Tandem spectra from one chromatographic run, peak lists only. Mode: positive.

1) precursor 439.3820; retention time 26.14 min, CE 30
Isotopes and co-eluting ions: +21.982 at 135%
strong (>30%): 51.6114 55.1238 82.2569 99.2646 303.0698 410.5240

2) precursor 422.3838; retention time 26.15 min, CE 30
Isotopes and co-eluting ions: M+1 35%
strong (>30%): 53.0162 177.1544 205.1759 297.8341

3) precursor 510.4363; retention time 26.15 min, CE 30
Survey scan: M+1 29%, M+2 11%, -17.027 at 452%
strong (>30%): 59.6822 94.0427 98.5355 222.8795 473.0005

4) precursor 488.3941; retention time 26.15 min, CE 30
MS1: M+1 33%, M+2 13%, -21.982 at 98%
strong (>30%): 69.9858 226.0581 226.9439 305.7021

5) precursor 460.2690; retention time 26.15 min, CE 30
strong (>30%): 119.0857 159.0645 383.3168
medium (5-30%): 55.0592 72.9548 76.9217 94.9407 125.8437 128.0776 136.8963 187.9711 418.1890 434.0348

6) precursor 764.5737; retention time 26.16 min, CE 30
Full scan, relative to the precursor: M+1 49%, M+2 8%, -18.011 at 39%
strong (>30%): 102.1275
weak (<5%): 103.7743 396.5852

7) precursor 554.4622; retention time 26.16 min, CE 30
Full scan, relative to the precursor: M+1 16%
strong (>30%): 68.3928 76.9579 121.2665 268.4963 376.1812

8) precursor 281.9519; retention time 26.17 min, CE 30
strong (>30%): 67.7950 78.3347 104.9922 123.8508

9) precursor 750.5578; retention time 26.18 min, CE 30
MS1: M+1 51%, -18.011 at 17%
strong (>30%): 88.1119

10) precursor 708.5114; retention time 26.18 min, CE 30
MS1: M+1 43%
strong (>30%): 495.2670 551.3286 607.3923 663.4531
medium (5-30%): 106.0035 130.1630 219.2590 426.2823 441.0322

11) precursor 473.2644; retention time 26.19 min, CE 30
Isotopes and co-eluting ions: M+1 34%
strong (>30%): 59.0602
medium (5-30%): 51.9117 60.7308 65.4730 68.7464 70.6189 74.6790 134.6591 161.7202

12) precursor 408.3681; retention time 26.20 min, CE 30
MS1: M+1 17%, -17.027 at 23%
strong (>30%): 100.8914 195.1236 226.1523 226.8262 312.0860 361.1410

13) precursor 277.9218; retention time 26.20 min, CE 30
strong (>30%): 107.9667
medium (5-30%): 105.8309 118.2536

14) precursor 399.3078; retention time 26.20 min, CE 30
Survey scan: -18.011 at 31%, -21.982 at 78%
strong (>30%): 399.3077
medium (5-30%): 53.9579 93.9250 109.1357 127.0553 253.9903

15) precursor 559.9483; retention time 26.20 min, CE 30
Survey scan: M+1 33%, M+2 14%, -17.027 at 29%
strong (>30%): 71.4707 525.8956 543.9081
medium (5-30%): 436.6076

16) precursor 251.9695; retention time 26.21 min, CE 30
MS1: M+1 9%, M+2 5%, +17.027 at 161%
strong (>30%): 102.1276
medium (5-30%): 130.2949

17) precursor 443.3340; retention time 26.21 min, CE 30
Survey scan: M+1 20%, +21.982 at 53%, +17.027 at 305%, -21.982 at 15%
strong (>30%): 443.3361
medium (5-30%): 65.0529 181.9621 433.1122

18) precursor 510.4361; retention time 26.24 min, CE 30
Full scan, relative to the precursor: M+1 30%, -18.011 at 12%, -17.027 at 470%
strong (>30%): 62.1590 133.0862 158.9478 182.5853 245.8206

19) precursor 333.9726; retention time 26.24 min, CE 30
strong (>30%): 77.9503 101.9556 104.9922 151.1987

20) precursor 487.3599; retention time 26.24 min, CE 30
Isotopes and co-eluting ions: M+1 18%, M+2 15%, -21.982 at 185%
strong (>30%): 487.3635
medium (5-30%): 65.6596 68.9728 167.5152 234.2563

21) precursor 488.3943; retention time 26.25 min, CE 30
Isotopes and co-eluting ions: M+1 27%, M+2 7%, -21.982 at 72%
strong (>30%): 52.3288 76.2786 82.5603 89.7087 99.7529 140.5925 228.2937 228.3221 238.9530 342.4299 469.0037

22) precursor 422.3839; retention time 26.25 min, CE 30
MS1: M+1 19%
strong (>30%): 68.2054 69.7697 76.1485 102.3957 115.9224

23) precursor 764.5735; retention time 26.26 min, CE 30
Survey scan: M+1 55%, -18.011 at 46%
strong (>30%): 102.1275
medium (5-30%): 93.0377 248.2260 284.1064 299.1765 670.9146
weak (<5%): 444.4872

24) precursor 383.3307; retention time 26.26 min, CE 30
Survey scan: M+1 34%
strong (>30%): 383.3329
medium (5-30%): 61.8523 122.6211 247.2414

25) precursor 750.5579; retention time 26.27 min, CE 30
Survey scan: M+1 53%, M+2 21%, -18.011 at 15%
strong (>30%): 88.1119

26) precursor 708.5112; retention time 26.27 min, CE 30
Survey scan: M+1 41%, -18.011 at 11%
strong (>30%): 76.9150 195.0707 495.2666 551.3289 607.3871

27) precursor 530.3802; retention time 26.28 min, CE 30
strong (>30%): 59.0605 88.1119 108.0739 269.9444 444.8293 464.2502

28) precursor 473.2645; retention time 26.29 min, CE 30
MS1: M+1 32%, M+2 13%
strong (>30%): 59.0604 60.9259 320.3286

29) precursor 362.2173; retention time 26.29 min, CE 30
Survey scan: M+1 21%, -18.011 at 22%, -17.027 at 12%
strong (>30%): 55.7936 73.1315 137.6069

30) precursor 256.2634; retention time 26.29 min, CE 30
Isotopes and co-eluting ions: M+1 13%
strong (>30%): 256.2633
medium (5-30%): 148.8910

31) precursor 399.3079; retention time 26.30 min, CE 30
strong (>30%): 399.3097
medium (5-30%): 260.3632 266.8333

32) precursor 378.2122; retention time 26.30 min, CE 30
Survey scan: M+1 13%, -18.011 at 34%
strong (>30%): 50.8021 54.2962 72.0603 81.9344 92.7980 152.2464

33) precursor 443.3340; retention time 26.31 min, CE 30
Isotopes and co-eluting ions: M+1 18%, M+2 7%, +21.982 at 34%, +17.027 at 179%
strong (>30%): 443.3340
medium (5-30%): 59.0603 88.1116 92.9140 95.1290 101.0884 167.0375 253.3029

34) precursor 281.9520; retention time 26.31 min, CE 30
strong (>30%): 104.9921
medium (5-30%): 62.1895 69.1228 95.5233 109.2555 140.5544 219.5864

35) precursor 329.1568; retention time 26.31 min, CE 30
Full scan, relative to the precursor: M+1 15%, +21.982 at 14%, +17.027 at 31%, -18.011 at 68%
strong (>30%): 51.7738 73.4075 163.5075 260.4162 309.4938

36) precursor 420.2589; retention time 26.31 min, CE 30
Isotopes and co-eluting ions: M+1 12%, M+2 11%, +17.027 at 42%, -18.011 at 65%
strong (>30%): 56.8952 67.9170 76.9182 232.0136

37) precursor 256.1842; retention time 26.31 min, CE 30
strong (>30%): 52.2376 64.3554 108.6368 171.0468 256.1849

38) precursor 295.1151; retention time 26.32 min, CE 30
strong (>30%): 168.8319 295.1139

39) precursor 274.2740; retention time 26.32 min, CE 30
strong (>30%): 52.3072 134.3865 158.2122 274.2724

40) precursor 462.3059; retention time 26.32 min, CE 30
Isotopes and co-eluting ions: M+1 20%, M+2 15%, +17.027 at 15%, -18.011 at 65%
strong (>30%): 88.1121 102.1277 175.9206 298.3664

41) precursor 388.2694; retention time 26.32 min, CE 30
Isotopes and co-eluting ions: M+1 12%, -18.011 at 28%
strong (>30%): 88.1119
medium (5-30%): 73.3155 102.4845 147.5822 163.9527 259.6396

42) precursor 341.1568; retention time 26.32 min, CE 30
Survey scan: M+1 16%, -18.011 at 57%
strong (>30%): 59.7014 88.8387 188.7932 239.4161 307.7110

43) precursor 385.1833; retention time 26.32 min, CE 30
strong (>30%): 56.0532 97.0646 109.0647 123.0403 200.9131

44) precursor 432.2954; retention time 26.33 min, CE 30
strong (>30%): 88.1121 104.9917 186.9945
medium (5-30%): 269.9909 288.2972 379.4422 413.1750

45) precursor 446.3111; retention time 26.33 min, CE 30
strong (>30%): 81.7302 88.1120 104.9922
medium (5-30%): 181.5034 182.6963 197.7765

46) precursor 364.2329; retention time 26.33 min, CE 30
strong (>30%): 104.9922
medium (5-30%): 61.9286 167.1842 281.9532

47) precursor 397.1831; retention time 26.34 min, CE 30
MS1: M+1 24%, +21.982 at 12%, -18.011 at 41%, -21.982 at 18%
strong (>30%): 63.1790 137.5802 146.7583 155.3533 190.3629 193.0840 242.0347

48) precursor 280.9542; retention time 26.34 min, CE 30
strong (>30%): 104.9921
medium (5-30%): 88.5178 97.2684

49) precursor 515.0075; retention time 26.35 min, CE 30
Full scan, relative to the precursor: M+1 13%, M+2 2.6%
strong (>30%): 104.9921 186.9950 268.9982
medium (5-30%): 186.9738

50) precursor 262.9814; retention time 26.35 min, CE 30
strong (>30%): 104.9920 132.1380
medium (5-30%): 53.7788 58.2271 146.1532 237.3351

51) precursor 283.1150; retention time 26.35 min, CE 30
strong (>30%): 104.9922 118.9717
medium (5-30%): 83.0062 283.1147

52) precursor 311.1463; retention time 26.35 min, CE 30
strong (>30%): 70.9499 87.3198 97.2786 148.0349 187.4221 311.1496

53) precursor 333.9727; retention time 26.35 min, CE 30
strong (>30%): 77.7525 104.9922 329.2970
medium (5-30%): 228.2963

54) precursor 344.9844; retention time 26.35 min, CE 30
strong (>30%): 104.9920 262.9804
medium (5-30%): 88.0089 88.1121 154.8865 208.0540 235.7549

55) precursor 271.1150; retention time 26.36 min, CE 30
strong (>30%): 104.9921 107.9666 154.1203
medium (5-30%): 56.0304 57.9207 106.9963 140.1046 178.1572 186.9946

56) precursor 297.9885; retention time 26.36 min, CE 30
strong (>30%): 133.9827
medium (5-30%): 72.6968 114.1852 139.8961 178.5692 222.5697 266.5052

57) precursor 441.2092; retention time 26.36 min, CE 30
strong (>30%): 58.9525 123.0424 138.0948 153.8343 157.1770 285.0862

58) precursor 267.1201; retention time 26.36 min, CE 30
strong (>30%): 74.0029 92.0387 154.0358 267.1186

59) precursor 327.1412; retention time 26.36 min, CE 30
strong (>30%): 56.9796 89.6628 106.5705 254.8683

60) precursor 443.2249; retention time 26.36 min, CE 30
strong (>30%): 59.0606 69.9281 201.8523

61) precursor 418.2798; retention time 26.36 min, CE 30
strong (>30%): 53.0708 88.1122 179.1434 180.8630 232.2068 391.9167

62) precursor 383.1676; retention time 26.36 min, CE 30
strong (>30%): 122.8404 183.2010 317.8770

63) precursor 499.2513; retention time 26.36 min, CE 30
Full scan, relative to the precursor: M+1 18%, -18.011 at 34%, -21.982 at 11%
strong (>30%): 78.8917 123.0418 185.8688 245.2024 407.8495 454.6778

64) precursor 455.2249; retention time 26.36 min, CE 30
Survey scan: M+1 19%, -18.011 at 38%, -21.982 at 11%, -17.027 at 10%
strong (>30%): 72.0156 136.9965 194.9787 350.7924 386.4574

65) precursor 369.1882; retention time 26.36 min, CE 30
strong (>30%): 104.9919 146.9122
medium (5-30%): 100.9645 165.0932 209.8411 237.1083 369.1871

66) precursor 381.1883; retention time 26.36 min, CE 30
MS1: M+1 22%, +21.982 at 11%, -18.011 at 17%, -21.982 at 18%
strong (>30%): 53.6637 73.1913 295.9397 381.1857

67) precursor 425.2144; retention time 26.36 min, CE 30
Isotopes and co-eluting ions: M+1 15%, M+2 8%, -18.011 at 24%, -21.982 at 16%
strong (>30%): 51.1372 106.6835 118.5313 144.2211 151.5769 248.0099

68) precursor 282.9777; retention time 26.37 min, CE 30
strong (>30%): 104.9920
medium (5-30%): 118.9715

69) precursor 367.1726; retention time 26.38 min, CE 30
strong (>30%): 104.9923 120.9665 120.9870 202.9690 367.1729
medium (5-30%): 101.8617

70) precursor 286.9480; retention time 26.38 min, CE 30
strong (>30%): 104.9917 146.9128
medium (5-30%): 103.8467 205.0442

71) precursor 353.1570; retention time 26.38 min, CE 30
strong (>30%): 104.9921 107.9668 186.9949 353.1568
medium (5-30%): 334.3871

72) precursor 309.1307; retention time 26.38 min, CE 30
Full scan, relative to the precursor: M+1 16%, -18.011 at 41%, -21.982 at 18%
strong (>30%): 309.1307
medium (5-30%): 98.0969 149.8154

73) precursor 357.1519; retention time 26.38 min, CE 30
strong (>30%): 123.0418 183.0635 209.0805 286.8819

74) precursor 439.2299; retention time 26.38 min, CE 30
strong (>30%): 59.8919 144.8168 279.9233 439.2313

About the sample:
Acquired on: Thermo Orbitrap ID-X Tribrid
Study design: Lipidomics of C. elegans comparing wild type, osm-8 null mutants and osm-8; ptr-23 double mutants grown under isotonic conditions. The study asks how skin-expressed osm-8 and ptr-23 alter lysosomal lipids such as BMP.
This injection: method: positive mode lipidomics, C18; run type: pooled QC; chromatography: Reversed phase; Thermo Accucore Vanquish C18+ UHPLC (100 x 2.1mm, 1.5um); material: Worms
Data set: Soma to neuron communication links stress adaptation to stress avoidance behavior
